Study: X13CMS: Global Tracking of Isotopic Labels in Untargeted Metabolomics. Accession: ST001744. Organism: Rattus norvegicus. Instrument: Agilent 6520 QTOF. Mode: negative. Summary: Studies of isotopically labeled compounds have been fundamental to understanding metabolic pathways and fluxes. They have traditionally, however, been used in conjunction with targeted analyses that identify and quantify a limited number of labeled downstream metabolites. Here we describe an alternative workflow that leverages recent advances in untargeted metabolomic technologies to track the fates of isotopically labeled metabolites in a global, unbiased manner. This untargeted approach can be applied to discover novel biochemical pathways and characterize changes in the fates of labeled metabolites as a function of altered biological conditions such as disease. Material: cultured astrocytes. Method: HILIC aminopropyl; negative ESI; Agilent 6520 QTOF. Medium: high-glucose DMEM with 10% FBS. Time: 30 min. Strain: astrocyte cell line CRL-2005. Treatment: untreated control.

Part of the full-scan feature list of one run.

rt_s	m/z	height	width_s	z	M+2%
2399	282.942	7.6e3	6	-	-
2399	342.910	4.2e3	7	-	-
2399	357.096	2.9e3	10	-	-
2400	288.886	7.2e3	8	1	-
2400	261.010	4.3e3	11	-	-
2400	208.952	3.7e3	8	-	-
2401	587.024	8.2e3	25	-	-
2404	545.025	3.0e3	21	-	-
2404	268.923	2.4e3	5	-	-
2404	356.987	8.7e3	16	-	-
2405	535.033	2.6e3	23	-	-
2406	282.017	7.9e3	26	-	-
2406	195.925	3.8e3	14	-	-
2408	254.906	2.5e3	18	-	-
2409	663.009	3.6e3	14	-	-
2409	684.992	2.7e3	20	-	-
2410	314.876	3.2e3	14	-	-
2411	178.963	3.9e3	35	-	-
2411	232.883	3.4e3	10	-	-
2412	238.890	2.3e3	10	-	-
2413	97.960	4.3e3	21	-	-
2414	420.009	4.4e3	11	-	-
2414	232.918	3.0e3	14	-	-
2415	176.931	4.0e3	22	-	-
2417	330.886	2.4e3	18	-	-
2418	175.937	2.3e3	21	-	-
2418	287.983	2.2e3	22	-	-
2419	138.983	5.4e3	19	-	-
2419	270.924	5.1e3	23	-	-
2419	274.894	2.2e3	12	-	-
2420	291.019	3.0e3	21	-	-
2420	154.950	4.2e3	6	-	-
2420	305.038	2.4e3	17	-	-
2421	190.017	6.0e3	8	-	-
2421	60.994	4.9e3	8	-	-
2421	149.008	2.9e3	7	-	-
2422	417.069	5.3e3	35	-	-
2422	191.019	3.3e3	5	-	-
2423	427.125	3.3e3	15	-	-
2423	166.013	2.6e3	37	-	-
2428	176.982	7.3e3	412	-	-
2429	310.899	2.4e3	58	-	-
2431	447.112	2.2e3	14	-	-
2432	292.892	2.5e3	59	-	-
2434	116.959	4.9e3	66	-	-
2435	61.989	6.5e3	56	-	-
2436	56.996	7.0e3	70	-	-
2436	626.190	3.9e3	26	-	-
2437	232.974	3.0e3	108	-	-
2440	324.029	4.3e3	21	-	-
2440	381.040	2.7e3	24	-	-
2442	345.007	3.7e3	22	-	-
2442	232.970	2.5e3	9	-	-
2443	401.003	2.4e3	21	-	-
2445	424.029	4.0e3	22	-	-
2445	265.079	2.3e3	24	-	-
2446	285.098	3.6e3	192	-	-
2446	118.947	2.4e3	17	-	-
2447	368.034	5.2e3	23	-	-
2447	444.028	4.3e3	22	-	-
2447	587.127	4.1e3	25	-	-
2447	179.047	2.4e3	43	-	-
2450	255.111	6.0e3	22	-	-
2459	195.905	4.4e3	67	-	-
2461	272.881	7.2e3	63	-	-
2466	116.928	6.9e3	60	-	-
2466	154.946	6.4e3	62	-	-
2468	136.979	2.3e3	10	-	-
2471	121.030	3.5e3	26	-	-
2471	179.044	2.6e3	69	-	-
2473	173.956	4.7e3	66	-	-
2475	232.923	6.6e3	68	-	-
2475	232.973	3.0e3	51	-	-
2479	208.933	2.2e3	50	-	-
2481	88.988	6.4e3	7	-	-
2481	137.022	3.1e3	24	-	-
2481	236.021	3.0e3	8	-	-
2482	190.017	4.5e3	8	-	-
2483	330.896	6.4e3	11	-	-
2483	200.983	2.2e3	17	-	-
2484	352.853	3.4e3	14	-	-
2484	408.875	2.6e3	11	-	-
2485	176.978	7.2e3	6	-	-
2485	274.877	5.0e3	8	-	-
2486	291.031	2.4e3	12	-	-
2487	374.847	2.1e3	9	-	-
2489	136.961	2.8e3	53	-	-
2491	118.951	5.3e3	60	-	-
2491	214.937	5.2e3	72	-	-
2491	232.908	3.0e3	4	-	-
2493	180.952	2.2e3	73	-	-
2493	136.988	2.1e3	9	-	-
2496	532.834	2.1e3	20	-	-
2497	112.936	6.1e3	29	-	-
2497	334.876	3.1e3	30	-	-
2498	428.852	2.3e3	22	-	-
2499	291.029	3.1e3	70	-	-
2499	178.883	2.4e3	22	-	-
2500	98.972	4.1e3	38	-	-
2500	294.904	2.1e3	21	-	-
2501	178.970	8.7e3	51	-	-
2501	198.916	5.0e3	37	-	-
2501	232.903	3.8e3	17	-	-
2503	175.946	4.8e3	50	-	-
2503	236.906	2.3e3	25	-	-
2504	336.884	3.0e3	35	-	-
2508	254.914	6.8e3	36	-	-
2511	136.987	2.4e3	30	-	-
2515	352.853	2.4e3	16	-	-
2516	588.071	2.2e3	21	-	-
2516	392.856	2.2e3	33	-	-
2517	179.045	2.3e3	26	-	-
2518	274.877	4.1e3	15	-	-
2519	374.845	2.8e3	31	-	-
2520	386.030	3.4e3	22	-	-
2520	332.891	2.2e3	15	-	-
2524	330.898	9.2e3	26	1	-
2524	196.909	5.6e3	7	-	-
2524	426.886	2.5e3	23	-	-
2524	253.922	2.2e3	26	-	-
2525	372.858	2.8e3	26	-	-
2525	348.909	2.6e3	21	-	-
2525	486.852	2.4e3	24	-	-
2526	390.866	4.4e3	22	-	-
2526	408.875	4.2e3	24	1	-
2526	191.019	3.6e3	61	-	-
2526	190.016	6.2e3	50	-	-
2528	112.040	5.5e3	51	-	-
2531	88.988	6.1e3	37	-	-
2547	195.033	2.5e3	45	-	-
2550	587.127	2.7e3	25	-	-
2551	634.123	7.1e3	36	-	-
2551	614.141	7.0e3	28	1	-
2551	307.076	2.2e3	46	-	-
2552	649.094	4.2e3	36	-	-
2552	731.096	3.9e3	31	1	-
2553	709.115	7.5e3	28	-	-
2553	316.057	2.3e3	22	-	-
2556	655.102	3.6e3	38	-	-
2556	710.118	2.4e3	31	-	-
2557	306.567	2.1e3	16	-	-
2558	635.120	3.5e3	35	-	-
2560	196.916	2.5e3	33	-	-
2562	195.905	3.8e3	82	-	-
2566	208.933	4.9e3	53	-	-
2574	272.881	5.2e3	100	-	-
2574	179.047	2.3e3	39	-	-
2581	116.928	5.8e3	72	-	-
2587	136.989	2.3e3	9	-	-
2588	247.041	3.3e3	80	-	-
2588	179.046	2.2e3	9	-	-
2611	136.989	2.4e3	15	-	-
2618	194.905	8.0e3	35	-	-
2627	136.989	2.3e3	5	-	-
2650	179.048	2.6e3	65	-	-
2664	261.069	3.0e3	30	-	-
2672	233.923	2.1e3	90	-	-
2685	194.924	4.0e3	13	-	-
